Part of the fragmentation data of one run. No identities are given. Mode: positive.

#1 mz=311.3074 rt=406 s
90.978   659; 106.949   626; 125.095   735; 169.127   626; 172.095   604; 174.936   593; 213.116   735; 243.172   834; 244.920   692; 311.304   999

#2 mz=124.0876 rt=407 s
99.982   11; 102.105   12; 103.864   16; 104.947   15; 105.954   13; 107.055   13; 110.953   10; 115.942   9; 120.009   11; 124.088   999

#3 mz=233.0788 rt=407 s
87.042   123; 88.983   65; 107.964   128; 172.103   91; 173.105   105; 174.080   78; 190.109   74; 191.144   77; 192.168   84; 233.080   999

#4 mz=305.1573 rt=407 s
90.978   88; 135.112   89; 145.127   88; 172.100   89; 194.865   94; 220.068   91; 223.957   97; 264.120   88; 303.139   209; 305.160   999

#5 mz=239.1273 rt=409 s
87.043   290; 90.975   318; 105.035   357; 125.081   363; 133.084   335; 158.083   407; 163.074   999; 172.097   698; 179.078   346; 239.131   580

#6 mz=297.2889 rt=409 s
80.947   736; 107.086   604; 107.127   593; 148.083   637; 161.019   604; 228.960   648; 248.765   758; 254.138   593; 276.216   702; 297.287   999

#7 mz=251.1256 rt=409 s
82.941   175; 90.976   446; 165.930   669; 177.088   437; 177.118   601; 181.111   378; 205.083   388; 216.010   252; 236.127   262; 251.126   999

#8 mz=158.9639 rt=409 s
90.977   999; 91.079   80; 108.989   139; 123.046   86

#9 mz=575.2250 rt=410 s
213.987   231; 261.109   363; 261.152   243; 280.222   216; 337.109   999; 338.113   370; 339.111   251; 365.133   301; 365.163   231; 573.439   332

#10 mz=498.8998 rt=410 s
158.961   572; 216.949   549; 226.953   610; 254.101   999; 261.110   762; 265.143   442; 267.158   625; 294.940   633; 496.788   526; 497.275   503

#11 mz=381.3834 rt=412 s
97.073   331; 120.991   270; 185.163   276; 216.034   270; 241.080   287; 246.972   315; 299.194   270; 334.329   430; 379.240   292; 381.382   999

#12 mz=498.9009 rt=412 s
87.041   250; 158.965   259; 226.953   999; 246.145   259; 254.102   312; 261.108   669; 262.110   482; 267.157   749; 270.984   268; 497.253   268

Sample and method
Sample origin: Homo sapiens
Acquired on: maXis (Bruker Daltonics maXis series)
Preparation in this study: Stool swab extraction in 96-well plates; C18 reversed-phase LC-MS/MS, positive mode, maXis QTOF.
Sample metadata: material: human stool
Title: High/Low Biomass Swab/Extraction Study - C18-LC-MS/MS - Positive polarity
